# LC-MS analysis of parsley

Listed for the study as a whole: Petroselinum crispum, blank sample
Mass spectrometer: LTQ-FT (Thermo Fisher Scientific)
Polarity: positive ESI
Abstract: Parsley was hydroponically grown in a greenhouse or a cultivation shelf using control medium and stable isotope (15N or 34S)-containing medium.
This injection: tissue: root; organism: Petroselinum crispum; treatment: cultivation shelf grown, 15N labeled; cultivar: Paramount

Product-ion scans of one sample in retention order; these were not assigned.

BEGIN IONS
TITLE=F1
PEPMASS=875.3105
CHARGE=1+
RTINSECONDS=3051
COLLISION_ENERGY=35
419.1165 12
549.3602 14
565.2113 41
566.3700 34
567.3185 75
598.6115 17
599.4611 16
618.3617 15
696.4837 17
728.7386 28
729.5156 66
730.4650 23
746.3154 84
747.3550 100
800.4382 16
801.4556 19
858.4398 56
859.4813 96
END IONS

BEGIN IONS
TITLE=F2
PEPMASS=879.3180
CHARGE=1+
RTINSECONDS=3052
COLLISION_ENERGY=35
421.3805 17
455.3629 36
569.3946 9
583.4940 13
585.3464 15
600.5805 12
601.3692 43
618.2808 13
619.2707 26
712.6805 8
713.4909 9
730.3032 30
731.3057 55
748.3061 52
749.3582 100
817.5806 7
860.4846 30
861.5290 57
END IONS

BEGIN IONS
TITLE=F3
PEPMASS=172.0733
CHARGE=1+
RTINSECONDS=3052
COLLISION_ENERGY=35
126.1510 3
130.9910 100
144.1042 4
154.0952 25
154.9915 3
END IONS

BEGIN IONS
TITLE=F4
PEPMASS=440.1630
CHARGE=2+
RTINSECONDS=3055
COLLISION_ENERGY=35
147.0765 9
277.1281 5
366.1703 23
366.8030 5
393.1487 3
408.5159 7
431.2005 100
431.8185 22
455.2435 4
585.3300 16
586.3939 4
END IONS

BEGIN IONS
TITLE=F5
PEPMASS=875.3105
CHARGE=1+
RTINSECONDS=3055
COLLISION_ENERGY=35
519.0927 14
549.2026 28
565.3229 13
566.2855 67
567.3150 33
599.3735 24
671.2036 20
728.3985 12
729.5496 76
746.5412 100
747.4615 86
772.5609 15
801.3561 24
815.7377 24
833.1126 26
833.8806 14
858.3759 26
859.4694 80
END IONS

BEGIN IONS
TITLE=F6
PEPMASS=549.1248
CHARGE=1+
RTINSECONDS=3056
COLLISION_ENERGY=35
255.0887 11
301.1478 100
417.1497 7
463.1320 24
505.1832 4
531.1199 3
END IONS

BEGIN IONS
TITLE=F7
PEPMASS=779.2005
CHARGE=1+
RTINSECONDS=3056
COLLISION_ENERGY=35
271.1000 89
433.0799 10
475.1978 5
519.1679 100
520.2324 8
531.4926 5
END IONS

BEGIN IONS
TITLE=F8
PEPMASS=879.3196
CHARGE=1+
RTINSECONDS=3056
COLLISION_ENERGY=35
421.3247 12
454.5485 9
455.2977 35
569.2762 5
583.3932 13
585.3729 13
600.3206 13
601.3333 46
618.1956 8
619.3182 28
713.4665 12
730.4769 30
731.3808 55
748.2984 43
749.3223 100
817.5462 6
860.4094 30
861.4509 54
END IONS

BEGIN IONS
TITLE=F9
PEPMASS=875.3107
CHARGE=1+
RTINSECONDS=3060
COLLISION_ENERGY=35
491.5402 4
539.6893 5
543.3648 4
565.2745 75
566.4271 4
599.2166 11
669.9530 9
678.5288 7
695.8098 11
703.3210 5
727.2611 11
744.3422 14
745.3629 100
799.3430 7
831.5373 6
839.5276 5
856.8100 9
857.5528 25
END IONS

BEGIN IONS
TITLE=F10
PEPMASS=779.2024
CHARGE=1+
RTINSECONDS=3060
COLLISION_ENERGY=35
271.0946 99
433.1345 10
475.3188 4
519.1842 100
520.2227 3
531.3098 7
693.2402 3
END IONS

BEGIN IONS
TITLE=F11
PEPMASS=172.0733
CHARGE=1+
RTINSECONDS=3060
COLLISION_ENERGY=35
130.0050 7
131.0119 100
144.0672 4
154.0956 29
END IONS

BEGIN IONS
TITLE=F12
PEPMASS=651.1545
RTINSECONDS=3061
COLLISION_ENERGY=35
271.0995 100
433.0930 6
519.2078 62
565.1600 6
END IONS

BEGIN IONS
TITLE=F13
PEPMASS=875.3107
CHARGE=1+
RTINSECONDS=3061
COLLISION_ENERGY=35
565.5432 20
566.4359 17
567.4258 30
581.5338 8
599.2687 9
625.4411 10
702.5169 12
728.3920 14
729.4297 49
746.1528 49
746.7725 21
747.4880 100
800.4089 10
801.5922 23
815.4058 9
833.3817 19
858.3357 39
859.5067 80
END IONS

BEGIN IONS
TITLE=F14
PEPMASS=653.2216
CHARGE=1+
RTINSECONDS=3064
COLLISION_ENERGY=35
271.1430 27
272.1388 20
291.2676 23
295.2155 42
311.2241 47
313.1014 67
323.1500 100
325.2104 43
341.1968 14
365.2579 15
401.3119 27
419.2458 18
520.2003 23
587.3935 17
605.2855 19
617.3983 16
623.1428 59
635.2672 24
END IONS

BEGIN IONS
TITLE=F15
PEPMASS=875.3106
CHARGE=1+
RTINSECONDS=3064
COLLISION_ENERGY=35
385.2077 6
410.2159 6
418.9940 7
433.1685 8
540.3832 7
547.4394 5
553.3563 6
565.2552 100
566.3651 7
627.5274 5
671.2477 9
695.5273 6
727.4077 9
745.2771 99
799.5115 8
831.6345 9
855.2673 7
857.0779 49
END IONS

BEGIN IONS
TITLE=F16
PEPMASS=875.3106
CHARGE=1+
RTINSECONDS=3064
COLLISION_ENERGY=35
385.2026 15
565.3364 100
566.4171 41
567.4172 14
585.5391 14
642.5599 13
669.2875 12
695.5399 11
696.3614 10
728.4673 40
745.3200 95
746.4000 47
747.2712 18
799.7919 18
831.6525 11
838.6443 12
857.4109 38
858.4399 50
END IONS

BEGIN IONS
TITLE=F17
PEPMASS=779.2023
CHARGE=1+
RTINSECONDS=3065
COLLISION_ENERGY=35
271.0765 99
433.0758 10
475.3112 4
519.2274 100
531.2673 7
693.2462 4
END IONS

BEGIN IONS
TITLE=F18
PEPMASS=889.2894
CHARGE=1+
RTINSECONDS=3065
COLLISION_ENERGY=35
513.4279 41
550.2423 38
586.1088 53
624.2563 40
641.1339 37
713.0898 35
723.4992 62
729.6818 36
735.5997 35
748.2133 44
751.4827 59
758.4059 66
759.4683 100
795.4182 54
825.2540 61
870.3449 66
871.3242 90
874.4908 43
END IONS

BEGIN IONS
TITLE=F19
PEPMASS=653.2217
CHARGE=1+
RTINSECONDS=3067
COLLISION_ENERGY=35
271.1735 22
272.1875 18
291.1351 23
295.1052 45
311.1394 42
313.1888 59
323.2249 100
325.2670 39
340.9552 15
365.2721 12
401.2650 21
419.2737 17
520.2411 17
587.2411 18
605.3121 19
617.2487 15
623.1766 49
635.3701 25
END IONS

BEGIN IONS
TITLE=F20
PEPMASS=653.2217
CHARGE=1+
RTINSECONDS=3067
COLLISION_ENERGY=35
271.0885 10
283.1012 10
291.1158 20
295.1336 50
311.2457 40
313.0559 70
323.2390 100
325.1971 47
341.0974 22
365.2116 16
401.2932 25
419.2822 15
437.2492 11
587.2715 21
605.4127 21
617.3449 16
623.1755 64
635.1594 28
END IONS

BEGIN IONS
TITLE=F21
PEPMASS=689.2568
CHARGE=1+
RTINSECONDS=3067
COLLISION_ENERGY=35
279.2489 26
334.2098 72
379.4300 19
495.4794 34
504.8416 33
527.0142 19
558.3954 18
563.4058 63
565.7416 28
567.6953 67
573.2605 53
601.3072 18
645.3972 67
659.1822 79
670.6437 23
671.9272 63
673.9005 100
675.5272 28
END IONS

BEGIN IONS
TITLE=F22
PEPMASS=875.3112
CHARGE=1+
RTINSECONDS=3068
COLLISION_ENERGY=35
444.2596 6
507.7676 5
564.2736 10
565.4191 100
586.3088 5
619.9511 7
695.4210 9
697.7883 6
709.5775 11
726.2828 6
727.5790 13
744.8130 27
745.5742 90
763.7511 5
787.7379 6
799.3450 21
857.1683 23
857.8887 10
END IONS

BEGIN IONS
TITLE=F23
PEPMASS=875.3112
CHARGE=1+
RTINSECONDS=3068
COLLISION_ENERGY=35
505.7573 11
540.9333 8
565.3865 100
566.4536 34
567.1979 10
727.2708 20
728.4882 57
729.4537 11
745.2936 79
746.4721 47
772.9308 10
778.4232 13
799.3812 14
800.5419 20
831.4360 8
840.3789 9
857.5356 32
858.5568 52
END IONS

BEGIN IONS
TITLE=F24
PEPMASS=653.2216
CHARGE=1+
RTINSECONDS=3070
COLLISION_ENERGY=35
271.1099 39
272.1468 30
291.2089 25
295.1354 42
311.3070 41
313.1300 69
323.2474 100
325.2868 50
341.0654 16
365.2087 15
401.3656 20
437.2690 13
520.2332 35
587.1813 19
605.3484 15
617.3651 25
623.2733 44
635.0955 19
END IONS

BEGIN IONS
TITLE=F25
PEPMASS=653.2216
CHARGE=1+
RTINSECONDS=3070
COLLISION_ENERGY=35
271.2228 10
291.2107 23
295.1689 42
311.2211 36
313.0807 64
323.1931 100
325.1828 59
341.2927 12
365.3223 17
401.2952 17
419.1675 14
437.2607 12
587.2806 19
599.2881 12
605.2231 21
617.2482 16
623.1613 56
635.1771 20
END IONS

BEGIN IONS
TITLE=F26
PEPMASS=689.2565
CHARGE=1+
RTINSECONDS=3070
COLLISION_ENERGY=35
379.2996 48
401.4848 35
484.2953 33
515.6061 84
526.6427 51
528.3124 71
549.7145 69
552.2576 34
557.6093 86
566.4905 68
570.6979 63
588.5197 83
601.2772 37
603.3387 32
627.4443 89
644.8787 37
645.5825 100
671.5168 48
END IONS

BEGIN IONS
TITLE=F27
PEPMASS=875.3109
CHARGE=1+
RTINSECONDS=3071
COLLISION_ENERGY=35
341.2343 16
549.1107 12
565.4002 100
566.4173 51
567.4666 25
598.3553 21
599.1397 12
677.1725 11
713.5492 12
727.3154 28
728.3928 73
729.3853 11
745.3531 99
746.3638 84
782.3936 13
800.4773 36
857.5490 66
858.4700 98
END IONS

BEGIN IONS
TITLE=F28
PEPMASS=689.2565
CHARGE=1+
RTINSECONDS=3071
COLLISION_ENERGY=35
323.2741 62
325.1227 24
361.2244 20
501.3278 21
511.2130 36
522.8367 19
529.3691 19
541.2725 40
573.4169 19
652.4858 28
653.3152 100
654.3428 26
661.5471 17
666.1424 17
671.3356 34
672.3450 86
675.3840 60
681.3266 30
END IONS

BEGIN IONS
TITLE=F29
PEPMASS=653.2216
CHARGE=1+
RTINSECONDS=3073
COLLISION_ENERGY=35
271.1146 21
272.0754 18
273.1940 13
291.1542 21
295.0707 40
311.2019 45
313.0934 60
323.1434 100
325.2230 50
341.1644 17
365.2360 15
401.2853 18
521.1882 22
587.2048 19
605.3652 14
617.2995 13
623.1678 54
635.2640 31
END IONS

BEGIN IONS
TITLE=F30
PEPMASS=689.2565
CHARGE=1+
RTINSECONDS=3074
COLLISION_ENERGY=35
387.3572 12
419.1617 11
453.0500 16
497.1479 21
513.2492 13
551.2865 30
557.2382 14
561.3451 14
569.3497 13
570.1974 18
623.6846 13
631.8464 14
645.7240 13
652.1891 24
653.0131 100
654.4741 18
670.3804 57
671.3772 52
END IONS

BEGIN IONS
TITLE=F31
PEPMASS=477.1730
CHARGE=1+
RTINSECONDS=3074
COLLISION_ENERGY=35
155.0092 5
170.0064 16
179.0869 8
211.0727 100
319.2031 23
405.1914 8
423.2192 7
441.0551 16
458.5184 4
459.1649 12
END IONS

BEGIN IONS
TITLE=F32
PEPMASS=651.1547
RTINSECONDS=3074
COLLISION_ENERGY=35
271.0989 100
433.1151 5
519.2078 62
565.1425 5
END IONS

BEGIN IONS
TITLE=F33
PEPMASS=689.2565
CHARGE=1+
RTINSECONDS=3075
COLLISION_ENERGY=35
323.1225 17
347.2501 12
487.5298 11
523.2769 14
528.7447 14
537.1209 13
551.2728 13
613.4887 11
616.5506 12
620.6583 12
623.2160 13
652.4074 27
653.2998 100
654.3265 10
663.4760 12
665.7256 12
671.4230 54
672.4150 39
END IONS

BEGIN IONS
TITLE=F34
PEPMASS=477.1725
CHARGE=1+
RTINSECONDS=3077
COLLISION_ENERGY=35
155.0500 5
170.0728 19
179.1288 8
211.0129 100
212.1335 4
319.1242 24
405.0945 7
423.0700 8
441.1816 14
459.0283 19
467.3892 3
END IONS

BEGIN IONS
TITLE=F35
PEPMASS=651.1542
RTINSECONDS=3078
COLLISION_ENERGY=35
271.0990 100
433.1308 6
475.2700 4
519.2031 64
565.2806 4
END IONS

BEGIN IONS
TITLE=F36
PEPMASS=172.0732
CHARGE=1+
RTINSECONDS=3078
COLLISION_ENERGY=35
130.8884 100
154.1078 18
END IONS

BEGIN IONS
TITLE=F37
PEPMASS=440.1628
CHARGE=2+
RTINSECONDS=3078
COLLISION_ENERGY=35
147.0583 6
311.2107 34
312.2776 5
365.3809 100
366.2655 49
374.3506 35
375.2635 7
392.9450 6
401.4501 44
402.3203 8
430.4643 77
431.2429 80
549.2891 5
567.2148 21
568.2964 10
569.4357 6
585.2670 17
747.2227 6
END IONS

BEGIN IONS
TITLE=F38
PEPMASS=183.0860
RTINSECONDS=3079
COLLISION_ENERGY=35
69.0560 3
111.0396 4
128.9981 11
141.9719 4
146.9860 59
164.9920 100
END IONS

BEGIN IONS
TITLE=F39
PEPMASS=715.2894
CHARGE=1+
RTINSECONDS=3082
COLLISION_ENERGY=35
393.3569 8
523.2866 9
554.2451 17
555.3463 74
567.1920 38
585.4314 11
603.2741 6
621.4509 8
638.7065 8
639.4532 17
652.7907 10
653.5893 25
670.5662 6
671.4537 40
678.7828 7
679.5126 11
696.4101 22
697.3749 100
END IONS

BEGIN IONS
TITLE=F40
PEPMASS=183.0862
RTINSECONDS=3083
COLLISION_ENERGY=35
69.0117 3
110.9105 3
128.9359 9
141.9960 4
147.0610 59
164.9612 100
END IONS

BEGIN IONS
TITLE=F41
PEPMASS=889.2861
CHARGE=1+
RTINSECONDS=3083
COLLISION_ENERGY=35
399.3074 52
566.3315 37
573.1762 28
633.2527 38
637.2897 27
707.5133 33
727.0578 27
727.6605 29
740.4057 45
758.9545 27
759.6721 27
848.2910 34
851.0391 56
853.5412 44
869.9814 36
870.8809 100
871.7520 32
877.0336 64
END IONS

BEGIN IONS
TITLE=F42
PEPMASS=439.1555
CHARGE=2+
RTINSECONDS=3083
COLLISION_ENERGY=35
131.0869 4
181.0839 4
310.2318 6
311.1824 32
322.2852 4
365.1254 100
365.7746 9
373.6601 14
374.3840 22
400.9603 46
417.2235 13
419.2014 11
429.6103 9
430.2196 25
549.3119 7
566.3421 5
567.3284 25
747.3016 6
END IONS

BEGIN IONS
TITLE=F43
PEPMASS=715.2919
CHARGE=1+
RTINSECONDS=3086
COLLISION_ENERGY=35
405.3882 4
523.3213 15
554.5146 21
555.3696 60
566.6978 5
567.3325 16
585.4899 5
603.4828 4
621.5266 9
639.4686 18
652.5900 4
653.3876 28
670.2493 7
671.4074 40
679.5395 10
696.5955 16
697.4155 100
END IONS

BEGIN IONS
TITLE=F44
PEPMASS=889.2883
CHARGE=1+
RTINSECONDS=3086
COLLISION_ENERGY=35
475.2629 29
517.3493 25
549.3345 53
578.6089 24
579.3641 25
590.1205 30
603.4208 33
674.3846 35
751.1716 24
762.3704 23
819.8973 22
825.9094 29
827.3618 32
844.0514 23
864.2321 44
866.5705 35
870.3093 71
871.4471 100
END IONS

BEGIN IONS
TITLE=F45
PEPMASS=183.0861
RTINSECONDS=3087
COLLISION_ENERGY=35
68.9276 4
111.0455 3
129.0409 11
141.8408 5
147.0047 65
164.9807 100
END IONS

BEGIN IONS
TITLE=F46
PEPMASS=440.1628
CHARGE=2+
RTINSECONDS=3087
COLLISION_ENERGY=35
181.1071 6
310.4556 6
311.1785 31
365.3912 100
366.2146 32
374.3218 30
401.3938 30
402.2961 7
417.2472 14
418.0773 7
419.2813 7
430.5391 46
431.2431 61
549.3738 6
567.2843 25
568.3348 6
585.3235 10
747.3356 5
END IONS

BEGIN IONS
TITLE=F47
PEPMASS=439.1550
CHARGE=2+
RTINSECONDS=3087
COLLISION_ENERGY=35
180.9039 5
310.1260 5
311.1261 32
365.1552 100
365.7979 10
373.9622 35
379.1297 4
400.4541 16
401.3139 33
417.1153 15
419.2762 8
429.4631 11
430.2326 18
549.3299 6
566.3186 4
567.3270 23
568.2585 5
747.3278 9
END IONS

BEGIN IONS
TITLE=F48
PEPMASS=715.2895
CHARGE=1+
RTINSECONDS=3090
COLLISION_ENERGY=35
511.5255 5
523.4121 17
554.4645 9
555.3060 35
566.4982 4
567.3857 9
584.3450 4
585.3814 4
593.3661 5
621.4431 6
639.3990 20
652.6473 8
653.4941 42
670.4444 16
671.4631 46
679.5593 8
696.6429 30
697.4320 100
END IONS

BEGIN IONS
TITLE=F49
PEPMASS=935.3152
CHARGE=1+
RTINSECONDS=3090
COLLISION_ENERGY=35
271.1147 100
348.9813 5
403.3718 6
415.4046 16
433.1436 61
439.2058 7
457.2183 9
565.3079 14
691.3453 9
709.1757 17
727.3680 63
773.3069 24
786.4759 7
858.4449 6
879.5715 6
889.2831 73
916.5659 9
917.3427 8
END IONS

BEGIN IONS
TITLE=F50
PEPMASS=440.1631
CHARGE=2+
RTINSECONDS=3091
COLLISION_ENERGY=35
311.1211 36
312.1691 5
365.3961 100
366.2860 29
374.3187 29
375.2335 6
379.4725 4
401.3747 38
402.3146 6
417.4346 21
419.2979 7
430.5465 42
431.2211 37
549.2470 6
567.3592 22
568.3614 7
585.2994 9
747.4424 6
END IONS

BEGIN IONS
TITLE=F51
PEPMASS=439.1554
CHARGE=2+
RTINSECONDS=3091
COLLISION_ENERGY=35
181.0020 7
310.0899 6
311.1237 49
352.1565 8
356.1664 6
365.1204 100
365.8016 9
374.0201 35
400.5460 18
401.2853 38
417.1814 22
419.2835 13
429.5161 15
430.2857 20
549.4185 7
567.3303 29
729.4554 7
747.4069 9
END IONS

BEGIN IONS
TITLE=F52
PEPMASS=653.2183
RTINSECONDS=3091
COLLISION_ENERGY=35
271.1537 100
272.0884 83
273.1383 16
341.2281 4
434.2720 4
476.0426 8
519.2453 25
520.1992 92
521.3013 18
566.1771 11
635.4298 6
END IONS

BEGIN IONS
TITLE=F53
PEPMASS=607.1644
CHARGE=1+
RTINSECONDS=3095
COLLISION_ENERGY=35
271.1067 100
475.1758 69
END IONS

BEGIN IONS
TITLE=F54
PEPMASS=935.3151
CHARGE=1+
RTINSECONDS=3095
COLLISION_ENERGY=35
271.1556 100
433.1647 32
457.2410 8
487.2565 6
565.3839 9
625.3934 5
673.3408 6
691.2095 5
727.3694 35
773.3236 9
805.1902 6
853.4236 5
889.1646 71
891.5224 13
896.5266 7
899.2873 7
916.2472 12
917.2827 21
END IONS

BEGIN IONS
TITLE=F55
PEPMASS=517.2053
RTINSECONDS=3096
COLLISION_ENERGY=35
187.1081 4
205.1181 100
206.2382 4
335.7861 3
336.6618 5
341.3145 14
365.9950 8
366.6772 3
377.2964 8
472.4824 4
497.8423 5
499.3897 19
508.4856 3
END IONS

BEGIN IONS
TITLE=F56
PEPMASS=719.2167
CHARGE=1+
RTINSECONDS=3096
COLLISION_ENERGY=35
271.0695 100
272.1516 14
433.1379 49
434.2216 11
557.2015 9
END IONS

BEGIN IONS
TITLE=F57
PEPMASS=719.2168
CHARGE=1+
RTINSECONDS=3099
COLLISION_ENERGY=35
271.0849 100
433.1400 53
557.3353 7
END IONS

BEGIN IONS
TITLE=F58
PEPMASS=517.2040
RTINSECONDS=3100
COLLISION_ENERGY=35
187.1205 4
205.0451 100
206.0690 5
258.9533 3
336.4177 5
337.0430 4
341.2767 6
365.9101 6
366.7429 5
377.2487 3
498.4439 10
499.3623 11
END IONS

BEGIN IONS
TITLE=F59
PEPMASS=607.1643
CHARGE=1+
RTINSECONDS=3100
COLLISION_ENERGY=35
271.0919 100
475.1674 68
END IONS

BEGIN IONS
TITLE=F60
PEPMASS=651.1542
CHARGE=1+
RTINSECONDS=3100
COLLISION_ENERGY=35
271.0759 100
433.1499 5
475.1906 3
519.1868 64
565.2241 6
END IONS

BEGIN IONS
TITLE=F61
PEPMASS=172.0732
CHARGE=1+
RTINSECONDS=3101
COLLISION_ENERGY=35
125.9740 4
129.8783 3
130.9946 100
144.0479 3
154.0470 15
END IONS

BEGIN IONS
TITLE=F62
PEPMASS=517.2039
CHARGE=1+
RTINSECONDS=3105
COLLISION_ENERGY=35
205.0889 100
206.1603 6
336.1393 5
336.8206 7
366.2363 9
377.3885 4
497.8665 4
498.5282 7
499.3788 10
END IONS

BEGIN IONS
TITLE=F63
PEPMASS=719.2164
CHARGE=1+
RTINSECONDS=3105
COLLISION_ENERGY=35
271.1256 100
433.1187 50
557.3200 8
700.2221 3
END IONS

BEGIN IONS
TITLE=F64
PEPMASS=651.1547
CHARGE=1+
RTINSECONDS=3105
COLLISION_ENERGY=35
271.0892 100
433.1683 6
519.1942 66
565.2487 4
END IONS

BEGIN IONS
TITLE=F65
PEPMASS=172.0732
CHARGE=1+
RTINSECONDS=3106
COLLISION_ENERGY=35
126.0043 4
130.9372 100
144.0600 6
154.0224 21
END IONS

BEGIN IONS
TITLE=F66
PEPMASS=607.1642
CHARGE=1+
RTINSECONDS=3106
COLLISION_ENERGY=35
271.0793 100
475.2277 67
END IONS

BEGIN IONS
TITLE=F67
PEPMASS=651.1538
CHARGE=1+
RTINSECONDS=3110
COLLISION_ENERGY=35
271.0938 100
433.2073 6
519.1750 60
565.2284 5
END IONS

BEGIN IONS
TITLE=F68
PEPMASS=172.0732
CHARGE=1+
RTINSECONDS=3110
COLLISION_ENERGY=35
130.9113 100
143.9078 5
154.0231 15
END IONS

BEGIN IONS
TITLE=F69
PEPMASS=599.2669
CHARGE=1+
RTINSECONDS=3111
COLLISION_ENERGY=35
231.1214 19
248.8156 29
260.9957 4
302.9697 10
320.8431 5
371.0516 4
389.0420 30
406.1798 8
406.9364 60
421.3152 9
424.8160 100
519.1999 48
567.3154 4
581.4048 5
END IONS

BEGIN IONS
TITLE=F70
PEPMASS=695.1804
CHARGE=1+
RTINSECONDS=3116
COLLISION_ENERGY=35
299.0903 7
315.1538 100
477.1243 5
519.2139 4
563.1766 40
609.2274 9
END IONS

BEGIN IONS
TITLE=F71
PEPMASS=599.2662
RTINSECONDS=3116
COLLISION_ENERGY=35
231.0721 18
249.0789 15
260.8540 4
303.0604 4
320.9992 4
370.9787 4
389.1217 24
406.8447 62
421.2788 7
423.5176 5
424.8434 100
425.9885 4
519.1909 20
581.2764 6
END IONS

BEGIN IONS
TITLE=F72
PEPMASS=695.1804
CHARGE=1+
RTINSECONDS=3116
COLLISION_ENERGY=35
299.1560 7
300.1297 4
315.1357 100
316.1803 18
477.1765 5
519.1995 4
563.2083 39
564.2460 12
609.1565 8
END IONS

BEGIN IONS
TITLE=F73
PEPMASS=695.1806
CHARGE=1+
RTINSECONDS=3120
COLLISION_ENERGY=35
299.1772 6
315.1516 100
477.2158 5
519.2802 4
563.1999 37
609.2308 7
END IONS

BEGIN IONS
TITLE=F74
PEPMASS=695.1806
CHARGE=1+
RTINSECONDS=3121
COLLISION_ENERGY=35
299.1200 6
315.1077 100
316.1932 17
477.1333 5
519.2147 4
563.1768 38
564.3254 10
609.1423 7
END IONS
